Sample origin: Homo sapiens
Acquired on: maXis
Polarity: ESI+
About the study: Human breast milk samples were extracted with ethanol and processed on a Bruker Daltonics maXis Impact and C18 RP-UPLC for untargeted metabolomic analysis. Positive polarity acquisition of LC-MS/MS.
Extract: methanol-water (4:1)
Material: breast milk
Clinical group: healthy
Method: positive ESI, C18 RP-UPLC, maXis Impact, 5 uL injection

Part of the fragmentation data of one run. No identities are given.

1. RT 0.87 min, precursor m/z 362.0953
191.0385 / 1000; 279.0401 / 703; 145.0496 / 439; 321.0450 / 356; 291.0057 / 351
98.9792 / 339; 219.0187 / 324; 164.0339 / 320; 247.9422 / 317; 337.9687 / 315
261.0291 / 290; 354.9383 / 288; 166.9849 / 281; 161.0377 / 276; 252.0237 / 276
255.0172 / 276; 117.0224 / 268; 202.0176 / 268

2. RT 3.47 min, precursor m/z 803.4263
345.1760 / 1000; 226.1186 / 743; 346.1810 / 232; 327.1646 / 226; 198.1240 / 172
622.0247 / 147; 339.2007 / 141; 248.1209 / 133; 227.1138 / 132; 453.2157 / 131
183.1558 / 129; 413.2224 / 128; 328.1531 / 121; 230.1097 / 119; 322.1686 / 108
581.2816 / 103; 726.3718 / 101; 470.2358 / 96

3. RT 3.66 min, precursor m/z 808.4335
691.3561 / 1000; 169.1323 / 873; 578.2689 / 862; 476.2365 / 826; 280.1638 / 807
110.0712 / 782; 252.1086 / 675; 450.2134 / 667; 183.1513 / 621; 567.2944 / 613
230.1121 / 601; 448.2261 / 583; 332.1811 / 576; 211.1466 / 575; 427.7122 / 574
365.2035 / 563; 197.1266 / 548; 729.4115 / 530

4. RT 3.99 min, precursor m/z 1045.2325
372.1513 / 1000; 243.1078 / 966; 485.2352 / 652; 862.4800 / 548; 426.2338 / 538
784.9417 / 500; 572.3270 / 498; 197.1279 / 413; 729.4034 / 385; 598.3217 / 355
785.4512 / 351; 415.2525 / 349; 782.9137 / 331; 280.1656 / 329; 701.3795 / 306
298.1768 / 297; 863.4804 / 287; 644.8366 / 284

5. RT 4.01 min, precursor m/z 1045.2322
243.1095 / 1000; 372.1510 / 818; 485.2338 / 548; 426.2350 / 526; 784.9462 / 512
782.9072 / 417; 572.3221 / 412; 862.4765 / 384; 197.1269 / 364; 729.4028 / 351
598.3208 / 334; 572.8303 / 322; 701.3703 / 321; 448.2303 / 320; 298.1777 / 312
783.4036 / 303; 785.4403 / 268; 280.1641 / 268

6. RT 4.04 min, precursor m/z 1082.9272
784.9362 / 1000; 839.4530 / 915; 862.4846 / 834; 785.4490 / 746; 485.2348 / 693
415.2495 / 642; 933.5198 / 622; 228.1313 / 612; 785.9477 / 610; 572.3329 / 603
529.3024 / 590; 169.1321 / 536; 426.2343 / 531; 863.4851 / 509; 339.1642 / 498
840.4422 / 494; 298.1773 / 484; 729.3996 / 480

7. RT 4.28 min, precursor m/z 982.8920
244.1288 / 1000; 504.2431 / 404; 505.2469 / 149; 407.1904 / 116; 227.1045 / 87
245.1305 / 87; 233.1264 / 81; 354.1755 / 80; 453.2427 / 71; 436.2533 / 58
785.4498 / 56; 147.0719 / 51; 136.0789 / 46; 243.1394 / 44; 226.1591 / 42
326.2283 / 42; 226.1214 / 40; 946.5677 / 39

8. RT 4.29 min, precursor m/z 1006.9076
244.1282 / 1000; 504.2450 / 288; 323.1661 / 103; 505.2498 / 83; 245.1362 / 81
354.1730 / 76; 552.3241 / 66; 453.2439 / 55; 648.4475 / 53; 905.5048 / 49
226.1156 / 47; 407.1913 / 43; 663.3797 / 43; 940.5332 / 43; 147.0789 / 42
507.2829 / 41; 467.2528 / 41; 282.1760 / 38

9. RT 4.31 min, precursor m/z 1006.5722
244.1293 / 1000; 504.2409 / 342; 354.1796 / 163; 323.1746 / 162; 245.1391 / 156
505.2536 / 142; 552.3124 / 137; 453.2403 / 129; 226.1167 / 104; 147.0755 / 100
261.1234 / 87; 838.5005 / 83; 355.1841 / 66; 204.0874 / 59; 905.4843 / 59
664.3872 / 58; 246.1392 / 55; 744.7642 / 53

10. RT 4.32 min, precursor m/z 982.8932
244.1300 / 1000; 504.2465 / 456; 436.2546 / 165; 245.1296 / 144; 327.1961 / 119
211.1433 / 107; 147.0742 / 101; 505.2455 / 94; 552.3141 / 81; 354.1677 / 75
663.4078 / 69; 226.1238 / 66; 227.1162 / 66; 453.2485 / 65; 261.1250 / 62
956.2629 / 62; 407.1838 / 57; 954.4427 / 57

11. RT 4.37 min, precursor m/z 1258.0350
299.1708 / 1000; 228.1340 / 498; 1258.0426 / 414; 412.2553 / 395; 525.3410 / 302
862.4873 / 266; 1144.6495 / 208; 1143.6523 / 207; 785.4415 / 202; 638.4166 / 191
784.9452 / 163; 298.2156 / 156; 666.3640 / 137; 415.2515 / 134; 1212.1567 / 133
384.2565 / 132; 1211.6426 / 128; 866.9668 / 124

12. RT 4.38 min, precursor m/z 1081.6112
425.7460 / 1000; 426.2419 / 969; 482.2905 / 607; 572.3302 / 603; 862.4778 / 519
455.2718 / 472; 280.1659 / 455; 169.1337 / 450; 572.8307 / 435; 538.8347 / 428
390.2299 / 396; 784.9434 / 393; 298.1758 / 384; 539.3360 / 371; 282.1808 / 366
230.1135 / 344; 863.4784 / 319; 211.1445 / 317

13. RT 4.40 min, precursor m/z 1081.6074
425.7477 / 1000; 426.2438 / 993; 280.1647 / 557; 862.4810 / 533; 572.3275 / 464
298.1773 / 426; 538.8321 / 388; 211.1426 / 382; 455.2741 / 378; 482.2870 / 371
205.1156 / 364; 169.1326 / 362; 572.8284 / 337; 784.9359 / 319; 729.4082 / 313
785.9415 / 309; 482.7961 / 308; 252.1092 / 300

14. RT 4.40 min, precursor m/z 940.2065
261.1230 / 1000; 376.1851 / 956; 233.1282 / 607; 354.1758 / 456; 436.2578 / 302
377.1891 / 281; 226.1174 / 227; 211.1450 / 222; 323.1665 / 180; 169.1298 / 178
228.1343 / 168; 243.1444 / 164; 183.1538 / 159; 262.1264 / 155; 412.2566 / 151
453.2505 / 140; 378.1926 / 138; 638.4178 / 138

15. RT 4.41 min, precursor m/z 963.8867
261.1253 / 1000; 376.1860 / 723; 226.1181 / 551; 233.1281 / 486; 183.1494 / 259
197.1295 / 238; 323.1745 / 236; 377.1884 / 229; 425.2480 / 189; 279.1374 / 186
354.1715 / 175; 211.1423 / 168; 454.2592 / 168; 116.0724 / 167; 243.1499 / 139
552.3313 / 133; 366.1441 / 119; 905.5021 / 118

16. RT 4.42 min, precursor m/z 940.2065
376.1842 / 1000; 261.1247 / 937; 233.1271 / 727; 354.1759 / 545; 226.1175 / 272
279.1328 / 250; 453.2461 / 233; 323.1781 / 198; 183.1473 / 188; 234.1321 / 165
211.1471 / 158; 377.1855 / 147; 308.1988 / 143; 262.1283 / 137; 905.4757 / 137
648.4461 / 129; 228.1329 / 124; 436.2534 / 122

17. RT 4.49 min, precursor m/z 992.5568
572.3301 / 1000; 197.1276 / 897; 426.2310 / 882; 280.1646 / 881; 205.1173 / 813
729.4033 / 798; 169.1344 / 791; 325.1866 / 760; 862.4788 / 744; 603.3458 / 675
572.8243 / 667; 298.1755 / 664; 608.3777 / 660; 211.1447 / 627; 721.4659 / 596
448.2272 / 594; 408.2220 / 532; 230.1132 / 489

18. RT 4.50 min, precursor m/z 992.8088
197.1279 / 1000; 280.1653 / 963; 169.1331 / 913; 205.1165 / 879; 729.4036 / 770
426.2337 / 762; 862.4786 / 722; 572.3269 / 706; 211.1444 / 689; 396.2251 / 661
608.3764 / 626; 298.1754 / 575; 448.2290 / 570; 721.4595 / 550; 183.1497 / 544
495.2916 / 535; 325.1866 / 528; 603.3486 / 524

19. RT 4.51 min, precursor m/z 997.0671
197.1284 / 1000; 169.1330 / 771; 280.1652 / 725; 325.1861 / 603; 205.1190 / 499
862.4765 / 465; 183.1488 / 453; 509.3106 / 452; 729.4006 / 441; 426.2337 / 440
415.2577 / 412; 622.3938 / 407; 448.2271 / 401; 608.3713 / 397; 863.4774 / 375
211.1412 / 373; 424.2541 / 357; 603.3531 / 343

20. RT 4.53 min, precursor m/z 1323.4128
1323.4135 / 1000; 495.2935 / 434; 608.3810 / 352; 509.3075 / 318; 424.2555 / 316
325.1870 / 291; 169.1329 / 265; 396.2272 / 256; 721.4583 / 212; 862.4755 / 187
415.2525 / 181; 496.2958 / 180; 296.1917 / 176; 622.4093 / 161; 666.3602 / 134
580.3828 / 131; 186.0714 / 126; 200.0982 / 123

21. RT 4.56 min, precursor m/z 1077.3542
280.1652 / 1000; 729.4028 / 822; 354.1786 / 809; 862.4771 / 763; 572.8300 / 637
572.3309 / 613; 426.2337 / 575; 230.1140 / 560; 784.9398 / 554; 448.2268 / 545
205.1161 / 541; 298.1768 / 516; 169.1324 / 493; 197.1274 / 476; 355.1779 / 441
226.1182 / 416; 473.7781 / 406; 315.2046 / 395

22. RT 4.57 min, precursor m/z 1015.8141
325.1863 / 1000; 169.1329 / 732; 197.1279 / 537; 396.2207 / 530; 143.1192 / 395
211.1444 / 365; 973.5414 / 359; 205.1172 / 343; 415.2522 / 342; 572.3307 / 337
622.3835 / 334; 572.8341 / 330; 566.3320 / 298; 298.1763 / 294; 862.4835 / 283
252.1075 / 279; 973.7822 / 276; 509.3113 / 269

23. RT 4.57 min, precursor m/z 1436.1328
1436.1296 / 1000; 438.2423 / 176; 110.0740 / 96; 1144.6407 / 82; 224.1188 / 78
1298.0852 / 77; 577.3039 / 77; 1403.5126 / 70; 586.8588 / 66; 1365.4531 / 66
337.1067 / 64; 136.0729 / 58; 1143.6274 / 57; 1415.7871 / 57; 535.2972 / 56
1369.2755 / 55; 274.0969 / 55; 1391.2256 / 55

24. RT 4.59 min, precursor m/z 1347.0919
396.2230 / 1000; 325.1873 / 891; 622.3843 / 557; 509.3086 / 459; 862.4755 / 385
792.5038 / 382; 566.3309 / 347; 1347.0942 / 343; 169.1345 / 323; 735.4842 / 315
1290.3878 / 272; 415.2503 / 236; 1290.0449 / 225; 495.2905 / 224; 666.3720 / 207
367.2263 / 202; 268.1715 / 198; 1144.6616 / 190

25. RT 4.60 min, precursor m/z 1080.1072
226.1187 / 1000; 354.1771 / 712; 453.2455 / 487; 197.1291 / 464; 169.1342 / 457
205.1200 / 438; 426.2325 / 412; 729.4023 / 410; 280.1644 / 378; 572.8317 / 375
849.4873 / 359; 552.3129 / 358; 849.9932 / 343; 577.3066 / 325; 282.1793 / 308
862.4742 / 308; 183.1502 / 301; 730.4092 / 300

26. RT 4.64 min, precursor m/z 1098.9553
354.1755 / 1000; 369.1941 / 841; 300.1701 / 815; 226.1192 / 736; 387.2010 / 626
862.4796 / 604; 426.2321 / 554; 453.2494 / 532; 280.1660 / 510; 468.2585 / 448
211.1462 / 439; 205.1162 / 425; 572.8250 / 405; 572.3286 / 393; 197.1266 / 368
298.1734 / 367; 552.3178 / 367; 729.4145 / 332

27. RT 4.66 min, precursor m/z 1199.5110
1143.6492 / 1000; 323.1703 / 740; 1144.6538 / 575; 354.1778 / 551; 226.1180 / 539
280.1651 / 513; 426.2365 / 509; 862.4768 / 499; 572.3281 / 496; 889.5178 / 446
890.0212 / 433; 784.9436 / 384; 282.1779 / 375; 211.1420 / 368; 169.1327 / 358
197.1285 / 358; 785.4506 / 355; 729.4058 / 347

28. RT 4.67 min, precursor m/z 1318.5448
300.1701 / 1000; 1143.6481 / 807; 354.1764 / 773; 1144.6504 / 663; 369.1918 / 630
862.4769 / 591; 468.2600 / 583; 572.3318 / 581; 226.1199 / 567; 387.1987 / 546
453.2461 / 537; 784.9421 / 461; 906.5263 / 442; 272.1785 / 439; 785.4455 / 425
426.2326 / 409; 552.3099 / 401; 141.1031 / 391

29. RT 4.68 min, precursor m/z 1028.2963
354.1755 / 1000; 889.5193 / 687; 226.1184 / 596; 890.0272 / 533; 323.1707 / 439
183.1480 / 434; 862.4730 / 406; 280.1634 / 377; 890.5217 / 338; 784.9493 / 324
157.1331 / 300; 101.0716 / 298; 211.1405 / 293; 197.1272 / 284; 744.4338 / 282
905.4888 / 267; 426.2373 / 259; 233.1299 / 254

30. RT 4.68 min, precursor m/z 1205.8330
323.1702 / 1000; 226.1539 / 852; 226.1186 / 824; 905.4856 / 619; 354.1770 / 577
1143.6466 / 570; 282.1852 / 510; 211.1436 / 468; 453.2463 / 438; 157.1344 / 376
185.1271 / 367; 507.2934 / 350; 862.4744 / 338; 110.0700 / 338; 784.4569 / 334
280.1660 / 322; 415.2561 / 318; 663.4156 / 309
